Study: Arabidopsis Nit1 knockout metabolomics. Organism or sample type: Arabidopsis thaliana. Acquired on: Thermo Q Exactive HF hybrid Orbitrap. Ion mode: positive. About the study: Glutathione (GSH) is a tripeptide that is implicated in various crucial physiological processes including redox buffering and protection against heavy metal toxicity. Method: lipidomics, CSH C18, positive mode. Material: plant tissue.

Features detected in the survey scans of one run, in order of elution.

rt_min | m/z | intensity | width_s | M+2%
0.40 | 341.8180 | 2.4e6 | 1 | -
0.40 | 150.1126 | 2.3e6 | 2 | -
0.40 | 393.1346 | 2.0e6 | 2 | -
0.40 | 372.9273 | 2.0e6 | 2 | -
0.40 | 291.0842 | 1.8e6 | 3 | -
0.40 | 362.0637 | 1.8e6 | 2 | -
0.40 | 293.1820 | 1.5e6 | 2 | -
0.40 | 327.0478 | 1.3e6 | 2 | -
0.40 | 442.7692 | 1.3e6 | 1 | -
0.40 | 373.0797 | 1.2e6 | 2 | -
0.40 | 355.1026 | 1.1e6 | 4 | -
0.40 | 554.9912 | 9.4e5 | 2 | -
0.40 | 121.0650 | 9.0e5 | 2 | -
0.40 | 338.0639 | 8.8e5 | 1 | -
0.40 | 371.0738 | 8.4e5 | 1 | -
0.40 | 364.0829 | 7.6e5 | 2 | -
0.40 | 601.1532 | 7.1e5 | 1 | -
0.40 | 275.0530 | 6.6e5 | 2 | -
0.40 | 150.0949 | 6.3e5 | 1 | -
0.40 | 133.0608 | 6.3e5 | 3 | -
0.40 | 339.0846 | 6.0e5 | 2 | -
0.40 | 570.0305 | 6.0e5 | 2 | -
0.40 | 203.1505 | 5.9e5 | 1 | -
0.40 | 266.0540 | 5.3e5 | 2 | -
0.40 | 573.1374 | 5.1e5 | 1 | -
0.40 | 178.1262 | 4.9e5 | 2 | -
0.40 | 240.8664 | 4.0e6 | 2 | -
0.40 | 173.1399 | 3.3e6 | 2 | -
0.40 | 324.8277 | 2.0e6 | 1 | -
0.40 | 291.8635 | 1.9e6 | 2 | -
0.40 | 141.9129 | 1.7e6 | 2 | -
0.40 | 256.0018 | 1.5e6 | 1 | -
0.40 | 296.0662 | 1.4e6 | 2 | -
0.40 | 225.8743 | 1.1e6 | 2 | -
0.40 | 273.9737 | 1.0e6 | 2 | -
0.40 | 242.8645 | 1.0e6 | 1 | -
0.40 | 393.0584 | 1.0e6 | 3 | -
0.40 | 256.9825 | 9.8e5 | 2 | -
0.40 | 160.1082 | 9.0e5 | 2 | -
0.40 | 307.1770 | 7.9e5 | 2 | -
0.41 | 223.8762 | 4.7e6 | 2 | -
0.41 | 317.1152 | 4.5e6 | 3 | -
0.41 | 307.8375 | 3.6e6 | 2 | -
0.41 | 274.8734 | 3.6e6 | 2 | -
0.41 | 145.1449 | 2.9e6 | 2 | -
0.41 | 132.1263 | 2.3e6 | 2 | -
0.41 | 122.9246 | 1.8e6 | 2 | -
0.41 | 222.9883 | 1.6e6 | 2 | -
0.41 | 538.1329 | 1.5e6 | 2 | -
0.41 | 355.9372 | 1.5e6 | 2 | -
0.41 | 156.0422 | 1.3e6 | 2 | -
0.41 | 416.9987 | 1.2e6 | 2 | -
0.41 | 236.9050 | 1.0e6 | 1 | -
0.41 | 150.0776 | 1.0e6 | 2 | -
0.41 | 202.0300 | 1.0e6 | 2 | -
0.41 | 408.7894 | 9.4e5 | 2 | -
0.41 | 248.2083 | 8.5e5 | 2 | -
0.41 | 559.1585 | 7.0e5 | 2 | -
0.41 | 208.9727 | 6.5e5 | 2 | -
0.41 | 213.0752 | 5.5e5 | 2 | -
0.41 | 291.1817 | 4.7e5 | 2 | -
0.41 | 201.0888 | 4.7e5 | 3 | -
0.42 | 335.1104 | 2.1e6 | 4 | -
0.42 | 151.0354 | 1.9e6 | 3 | -
0.42 | 188.1759 | 1.8e6 | 2 | -
0.42 | 132.1020 | 1.4e6 | 3 | -
0.42 | 189.1599 | 8.4e5 | 2 | -
0.42 | 233.0789 | 7.1e5 | 2 | -
0.42 | 130.0977 | 6.6e5 | 2 | -
0.42 | 249.0456 | 5.0e5 | 2 | -
0.42 | 166.0864 | 1.9e6 | 4 | -
0.42 | 220.1181 | 1.5e6 | 5 | -
0.42 | 170.0037 | 1.3e6 | 2 | -
0.42 | 189.0525 | 9.0e5 | 2 | -
0.42 | 170.0663 | 8.3e5 | 3 | -
0.42 | 233.1321 | 7.6e5 | 2 | -
0.42 | 198.0350 | 7.2e5 | 2 | -
0.42 | 147.0475 | 7.0e5 | 3 | -
0.42 | 192.0768 | 6.3e5 | 2 | -
0.43 | 129.0370 | 1.7e6 | 3 | -
0.43 | 299.0529 | 1.5e6 | 4 | -
0.43 | 191.1214 | 9.4e5 | 2 | -
0.43 | 195.1228 | 6.0e5 | 3 | -
0.43 | 170.0813 | 4.5e5 | 2 | -
0.44 | 160.0792 | 3.6e6 | 3 | -
0.44 | 277.0323 | 1.5e6 | 2 | -
0.44 | 305.0998 | 1.3e6 | 4 | -
0.44 | 200.0740 | 1.0e6 | 3 | -
0.44 | 229.0376 | 8.3e5 | 2 | -
0.44 | 259.0482 | 2.6e6 | 2 | -
0.44 | 173.0577 | 2.5e6 | 2 | -
0.44 | 210.0893 | 1.4e6 | 2 | -
0.44 | 427.1733 | 9.7e5 | 3 | -
0.44 | 316.2120 | 7.9e5 | 2 | -
0.44 | 374.1212 | 7.6e5 | 3 | -
0.44 | 389.1580 | 6.6e5 | 2 | -
0.44 | 376.0798 | 4.7e5 | 2 | -
0.44 | 239.0682 | 4.5e5 | 3 | -
0.44 | 317.1005 | 4.5e5 | 3 | -
0.45 | 369.1184 | 4.3e6 | 2 | -
0.45 | 829.2325 | 4.2e6 | 2 | -
0.45 | 404.2281 | 3.7e6 | 2 | -
0.45 | 191.1432 | 3.2e6 | 2 | 107
0.45 | 192.0656 | 2.9e6 | 2 | -
0.45 | 358.1133 | 2.9e6 | 3 | -
0.45 | 221.0923 | 2.5e6 | 2 | -
0.45 | 209.1538 | 2.5e6 | 2 | -
0.45 | 392.0745 | 2.4e6 | 3 | -
0.45 | 387.2017 | 2.3e6 | 2 | -
0.45 | 404.1918 | 2.3e6 | 2 | -
0.45 | 371.2067 | 2.1e6 | 2 | -
0.45 | 561.3058 | 2.1e6 | 2 | -
0.45 | 406.2078 | 2.0e6 | 2 | -
0.45 | 225.1487 | 1.9e6 | 2 | -
0.45 | 323.0530 | 1.9e6 | 3 | -
0.45 | 133.1012 | 1.9e6 | 2 | -
0.45 | 239.0916 | 1.8e6 | 2 | -
0.45 | 137.0963 | 1.6e6 | 2 | -
0.45 | 535.1812 | 1.5e6 | 2 | -
0.45 | 344.0535 | 1.4e6 | 2 | -
0.45 | 610.2134 | 1.3e6 | 2 | -
0.45 | 387.1418 | 1.2e6 | 2 | -
0.45 | 439.1368 | 1.2e6 | 2 | -
0.45 | 302.1236 | 1.1e6 | 2 | -
0.45 | 170.1177 | 1.1e6 | 2 | -
0.45 | 298.1863 | 1.1e6 | 2 | -
0.45 | 157.0836 | 9.7e5 | 2 | -
0.45 | 437.1210 | 9.7e5 | 2 | -
0.45 | 416.2643 | 9.4e5 | 2 | -
0.45 | 369.1907 | 9.2e5 | 2 | -
0.45 | 371.1467 | 8.7e5 | 2 | -
0.45 | 189.1275 | 8.6e5 | 2 | -
0.45 | 398.1671 | 8.4e5 | 3 | -
0.45 | 349.1261 | 8.3e5 | 2 | -
0.45 | 257.1022 | 8.0e5 | 2 | -
0.45 | 423.1418 | 7.7e5 | 2 | -
0.45 | 174.0949 | 7.5e5 | 2 | -
0.45 | 365.1707 | 7.4e5 | 2 | -
0.45 | 380.1921 | 7.4e5 | 2 | -
0.45 | 298.0972 | 7.1e5 | 2 | -
0.45 | 363.1417 | 6.8e5 | 2 | -
0.45 | 162.0551 | 6.7e5 | 5 | -
0.45 | 633.1465 | 6.6e5 | 2 | -
0.45 | 180.0690 | 6.6e5 | 2 | -
0.45 | 226.0844 | 6.4e5 | 2 | -
0.45 | 305.1498 | 6.4e5 | 2 | -
0.45 | 309.1214 | 6.4e5 | 2 | -
0.45 | 557.2726 | 6.3e5 | 2 | -
0.45 | 176.0708 | 6.0e5 | 3 | -
0.45 | 135.1169 | 5.9e5 | 2 | -
0.45 | 180.1020 | 5.9e5 | 2 | -
0.45 | 218.1212 | 5.8e5 | 2 | -
0.45 | 406.2439 | 5.7e5 | 2 | -
0.45 | 241.0840 | 5.6e5 | 2 | -
0.45 | 302.1601 | 5.4e5 | 2 | -
0.45 | 432.1868 | 5.3e5 | 2 | -
0.45 | 321.1451 | 4.9e5 | 3 | -
0.45 | 399.1535 | 4.8e5 | 2 | -
0.45 | 281.1596 | 4.8e5 | 2 | -
0.45 | 245.1385 | 4.8e5 | 2 | -
0.45 | 638.2445 | 4.7e5 | 2 | -
0.45 | 230.1400 | 4.5e5 | 8 | -
0.45 | 165.1276 | 4.5e5 | 2 | -
0.45 | 147.0442 | 4.5e5 | 2 | -
0.46 | 188.1105 | 4.9e6 | 2 | -
0.46 | 172.1333 | 4.7e6 | 2 | -
0.46 | 229.1549 | 4.3e6 | 2 | -
0.46 | 464.2131 | 4.3e6 | 2 | -
0.46 | 808.3032 | 3.4e6 | 2 | -
0.46 | 133.0761 | 3.3e6 | 2 | -
0.46 | 409.1837 | 2.1e6 | 2 | -
0.46 | 432.2593 | 1.9e6 | 2 | -
0.46 | 335.1604 | 1.9e6 | 2 | -
0.46 | 538.1328 | 1.7e6 | 2 | -
0.46 | 427.1369 | 1.6e6 | 2 | -
0.46 | 231.0996 | 1.6e6 | 2 | -
0.46 | 551.1166 | 1.4e6 | 2 | -
0.46 | 152.1282 | 1.3e6 | 2 | -
0.46 | 183.1018 | 1.0e6 | 3 | -
0.46 | 135.1017 | 9.9e5 | 2 | -
0.46 | 503.3219 | 9.9e5 | 2 | -
0.46 | 240.0819 | 9.9e5 | 2 | -
0.46 | 235.1807 | 9.6e5 | 2 | -
0.46 | 323.2583 | 9.5e5 | 2 | -
0.46 | 543.3151 | 9.5e5 | 2 | -
0.46 | 285.1102 | 9.4e5 | 2 | -
0.46 | 169.1336 | 9.1e5 | 2 | -
0.46 | 813.2594 | 8.4e5 | 2 | -
0.46 | 401.1213 | 8.4e5 | 2 | -
0.46 | 210.1702 | 8.2e5 | 2 | -
0.46 | 191.0815 | 8.0e5 | 3 | -
0.46 | 301.1052 | 7.7e5 | 2 | -
0.46 | 182.0814 | 6.4e5 | 2 | -
0.46 | 149.0963 | 5.9e5 | 2 | -
0.46 | 401.1577 | 5.9e5 | 2 | -
0.46 | 429.1889 | 5.8e5 | 2 | -
0.46 | 174.1490 | 5.5e5 | 3 | -
0.46 | 418.2073 | 5.4e5 | 2 | -
0.46 | 191.1104 | 5.2e5 | 2 | -
0.46 | 366.2127 | 5.0e5 | 2 | -
0.46 | 151.0755 | 4.5e5 | 2 | -
0.46 | 163.1119 | 4.5e5 | 3 | -
0.46 | 336.1080 | 3.9e6 | 2 | -
0.46 | 215.9916 | 3.6e6 | 2 | -
0.46 | 353.1345 | 9.0e5 | 2 | -
0.46 | 201.0661 | 8.4e5 | 2 | -
0.46 | 229.1442 | 6.8e5 | 2 | -
0.46 | 238.2014 | 6.2e5 | 2 | -
0.46 | 186.1491 | 6.1e5 | 2 | -
0.46 | 138.1278 | 6.0e5 | 2 | -
0.47 | 179.0349 | 3.2e6 | 2 | -
0.47 | 258.1339 | 3.1e6 | 2 | -
0.47 | 381.1659 | 2.4e6 | 2 | -
0.47 | 279.0633 | 1.9e6 | 2 | -
0.47 | 355.0641 | 1.3e6 | 2 | -
0.47 | 286.1652 | 1.3e6 | 2 | -
0.47 | 244.1547 | 1.1e6 | 2 | -
0.47 | 198.1490 | 8.5e5 | 2 | -
0.47 | 247.1841 | 8.1e5 | 2 | -
0.47 | 214.1005 | 8.1e5 | 4 | -
0.47 | 144.0479 | 7.8e5 | 2 | -
0.47 | 214.1020 | 6.8e5 | 2 | -
0.47 | 167.1068 | 6.4e5 | 4 | -
0.47 | 200.0178 | 6.2e5 | 2 | -
0.47 | 216.1597 | 5.0e5 | 2 | -
0.48 | 149.1174 | 2.4e6 | 2 | -
0.48 | 257.0424 | 9.5e5 | 2 | -
0.48 | 396.2232 | 9.1e5 | 2 | -
0.48 | 200.1283 | 8.7e5 | 2 | -
0.48 | 205.0974 | 7.5e5 | 2 | -
0.48 | 265.1407 | 4.5e5 | 2 | -
0.48 | 236.1131 | 4.7e6 | 2 | -
0.48 | 242.1753 | 4.3e6 | 2 | -
0.48 | 237.1093 | 2.8e6 | 2 | -
0.48 | 217.1073 | 2.5e6 | 2 | -
0.48 | 239.1280 | 2.3e6 | 2 | -
0.48 | 212.1649 | 1.6e6 | 2 | -
0.48 | 251.1856 | 1.5e6 | 2 | -
0.48 | 128.0530 | 1.5e6 | 2 | -
0.48 | 159.0654 | 1.4e6 | 2 | -
0.48 | 230.1754 | 1.4e6 | 2 | -
0.48 | 212.0921 | 1.3e6 | 2 | -
0.48 | 284.1858 | 1.3e6 | 2 | -
0.48 | 179.1067 | 1.2e6 | 2 | -
0.48 | 277.0840 | 8.4e5 | 2 | -
0.48 | 256.1546 | 8.4e5 | 2 | -
0.48 | 214.1438 | 7.2e5 | 2 | -
0.48 | 235.0733 | 6.9e5 | 2 | -
0.48 | 234.1338 | 6.8e5 | 2 | -
0.48 | 447.1767 | 6.5e5 | 2 | -
0.48 | 144.9823 | 5.9e5 | 8 | -
0.48 | 180.0656 | 5.8e5 | 2 | -
0.48 | 275.2332 | 5.5e5 | 2 | -
0.49 | 209.2014 | 3.8e6 | 2 | -
0.49 | 200.1647 | 1.5e6 | 2 | -
0.49 | 152.0708 | 8.7e5 | 2 | -
0.50 | 181.1224 | 1.1e6 | 3 | -
0.50 | 168.1021 | 8.9e5 | 2 | -
0.50 | 254.1521 | 6.7e5 | 2 | -
0.50 | 207.1593 | 2.3e6 | 2 | -
0.50 | 282.1469 | 2.1e6 | 2 | -
0.50 | 266.1729 | 1.5e6 | 1 | -
0.50 | 224.1859 | 6.4e5 | 2 | -
0.50 | 236.1318 | 6.4e5 | 2 | -
0.50 | 471.1631 | 5.6e5 | 2 | -
0.50 | 251.1250 | 4.4e5 | 2 | -
0.51 | 163.1330 | 2.8e6 | 5 | -
0.51 | 178.0995 | 2.0e6 | 1 | -
0.51 | 450.2338 | 1.5e6 | 2 | -
0.51 | 154.1228 | 7.3e5 | 1 | -
0.51 | 180.0966 | 6.6e5 | 1 | -
0.51 | 246.1703 | 6.2e5 | 3 | -
0.51 | 211.1332 | 5.9e5 | 5 | -
0.52 | 227.1280 | 1.6e6 | 2 | -
0.52 | 214.1799 | 7.7e5 | 3 | -
0.53 | 230.2117 | 2.5e6 | 2 | -
0.53 | 237.1487 | 6.5e5 | 3 | -
0.53 | 243.2071 | 5.5e5 | 2 | -
0.53 | 278.1602 | 5.3e5 | 2 | -
0.53 | 158.0966 | 3.8e6 | 2 | -
0.53 | 225.1963 | 2.2e6 | 2 | -
0.53 | 265.1405 | 1.7e6 | 2 | -
0.53 | 270.2544 | 4.8e5 | 1 | -
0.53 | 307.1878 | 4.5e5 | 2 | -
0.53 | 277.1284 | 4.5e5 | 2 | -
0.55 | 256.1699 | 2.3e6 | 2 | -
0.55 | 665.4059 | 1.7e6 | 3 | 10
0.55 | 308.2072 | 5.5e5 | 4 | -
0.56 | 266.1520 | 3.1e6 | 3 | 7
0.56 | 211.1696 | 1.0e6 | 3 | -
0.56 | 173.1651 | 3.6e6 | 2 | -
0.56 | 250.1780 | 3.4e6 | 3 | -
0.56 | 187.1265 | 1.9e6 | 2 | -
0.56 | 193.1589 | 1.2e6 | 3 | -
0.56 | 175.1484 | 7.0e5 | 3 | -
0.56 | 233.1749 | 5.1e5 | 2 | -
0.57 | 292.1757 | 1.5e6 | 2 | -
0.57 | 340.2485 | 4.6e5 | 2 | -
0.58 | 244.2274 | 1.9e6 | 2 | -
0.58 | 321.2032 | 1.7e6 | 2 | -
0.58 | 256.0802 | 1.4e6 | 2 | -
0.58 | 272.0543 | 1.2e6 | 2 | -
0.58 | 170.1000 | 8.1e5 | 2 | -
0.58 | 281.1520 | 6.6e5 | 1 | -
0.59 | 337.1987 | 1.2e6 | 1 | -
0.59 | 291.1957 | 1.5e6 | 2 | -
0.59 | 237.0694 | 7.0e5 | 2 | -
0.59 | 307.2060 | 4.9e5 | 2 | -
0.59 | 254.2117 | 4.8e5 | 1 | -
0.60 | 181.1225 | 1.5e6 | 2 | -
0.60 | 228.2326 | 1.0e6 | 2 | -
0.60 | 272.2226 | 7.5e5 | 2 | -
0.61 | 255.1594 | 7.2e5 | 3 | -
0.61 | 272.1860 | 6.9e5 | 2 | -
0.61 | 243.1231 | 4.5e5 | 2 | -
0.61 | 192.1386 | 4.5e5 | 4 | -
0.61 | 260.1496 | 4.4e5 | 2 | -
0.62 | 229.0686 | 6.0e5 | 2 | -
0.62 | 460.2701 | 1.1e6 | 2 | -
0.62 | 415.2121 | 1.0e6 | 2 | -
0.62 | 343.2959 | 9.7e5 | 1 | -
0.62 | 432.2386 | 5.2e5 | 2 | -
0.63 | 149.0235 | 2.5e6 | 5 | -
0.65 | 225.1963 | 4.8e6 | 2 | -
0.65 | 340.2487 | 3.6e6 | 2 | -
0.65 | 275.2009 | 3.0e6 | 2 | -
0.65 | 368.2799 | 2.1e6 | 2 | -
0.65 | 257.1902 | 1.5e6 | 2 | -
0.65 | 329.0055 | 9.9e5 | 2 | -
0.65 | 327.0084 | 9.8e5 | 2 | -
0.65 | 345.2040 | 6.5e5 | 2 | -
0.65 | 361.1780 | 6.4e5 | 2 | -
0.66 | 1049.8275 | 3.8e6 | 2 | -
0.66 | 1048.8256 | 2.1e6 | 2 | -
0.66 | 294.2278 | 8.1e5 | 2 | -
0.66 | 277.2012 | 5.0e5 | 2 | -
0.66 | 171.1381 | 4.4e5 | 1 | -
0.66 | 1052.8300 | 1.2e6 | 3 | -
0.66 | 1052.5798 | 8.8e5 | 3 | -
0.66 | 839.8631 | 5.2e5 | 2 | -
0.66 | 1052.3284 | 4.6e5 | 2 | -
0.69 | 271.1695 | 1.7e6 | 2 | -
0.69 | 453.1678 | 1.4e6 | 2 | -
0.69 | 271.1444 | 1.1e6 | 2 | -
0.69 | 502.3166 | 9.5e5 | 1 | -
0.69 | 301.2852 | 7.0e5 | 2 | -
0.69 | 459.2494 | 5.6e5 | 1 | -
0.69 | 318.1912 | 4.9e5 | 2 | -
0.69 | 281.1385 | 4.8e5 | 1 | -
0.70 | 437.1939 | 1.1e6 | 2 | -
0.70 | 172.1697 | 7.3e5 | 2 | -
0.70 | 256.2274 | 8.8e5 | 3 | -
0.71 | 275.2008 | 5.9e5 | 2 | -
0.73 | 141.0006 | 2.8e6 | 16 | -
0.73 | 363.2622 | 1.3e6 | 1 | -
0.73 | 343.2270 | 9.5e5 | 3 | -
0.73 | 420.2749 | 9.1e5 | 2 | -
0.73 | 448.3061 | 4.7e5 | 2 | -
0.74 | 214.2525 | 1.5e6 | 1 | -
0.74 | 504.3170 | 8.6e5 | 1 | -
0.75 | 149.0235 | 2.6e6 | 3 | -
0.75 | 301.2164 | 8.2e5 | 1 | -
0.75 | 357.1475 | 6.7e5 | 2 | -
0.75 | 372.2747 | 6.1e5 | 3 | -
0.75 | 283.2058 | 5.0e5 | 1 | -
0.76 | 599.4102 | 3.7e6 | 2 | -
0.76 | 213.1491 | 1.8e6 | 1 | -
0.76 | 332.2798 | 1.5e6 | 2 | -
0.76 | 376.3061 | 1.4e6 | 1 | -
0.76 | 256.2637 | 1.1e6 | 1 | -
0.76 | 378.2906 | 1.0e6 | 1 | -
0.76 | 181.1224 | 1.0e6 | 2 | -
0.76 | 230.2480 | 9.9e5 | 2 | -
0.76 | 219.1746 | 5.9e5 | 2 | -
0.76 | 245.1173 | 5.9e5 | 1 | -
0.76 | 316.2848 | 4.5e5 | 2 | -
0.77 | 350.2546 | 7.6e5 | 9 | 22
0.80 | 331.2173 | 6.8e5 | 6 | -
0.84 | 163.1330 | 1.3e6 | 4 | -
0.88 | 322.2380 | 6.7e5 | 3 | -
0.88 | 599.4104 | 1.5e6 | 5 | 10
0.88 | 221.1175 | 8.2e5 | 3 | -
0.88 | 214.0994 | 7.8e5 | 7 | -
0.88 | 279.1019 | 6.3e5 | 3 | -
0.88 | 277.1802 | 4.6e5 | 3 | -
0.89 | 163.1330 | 1.3e6 | 3 | -
0.89 | 391.2635 | 5.1e5 | 4 | -
0.89 | 259.1476 | 4.9e5 | 15 | -
0.89 | 373.2530 | 4.6e5 | 4 | -
0.90 | 244.2274 | 1.2e6 | 4 | -
0.91 | 518.3249 | 1.1e6 | 6 | 4
0.92 | 131.1293 | 1.5e6 | 7 | -
0.94 | 329.1540 | 4.5e5 | 3 | -
0.96 | 316.2850 | 9.6e5 | 5 | -
0.96 | 327.2322 | 8.9e5 | 4 | -
0.97 | 371.1631 | 5.8e5 | 9 | -
0.97 | 316.2275 | 5.4e5 | 4 | -
1.00 | 294.2067 | 1.3e6 | 3 | -
1.00 | 200.2010 | 8.8e5 | 3 | -
1.00 | 308.2563 | 4.1e6 | 4 | 2
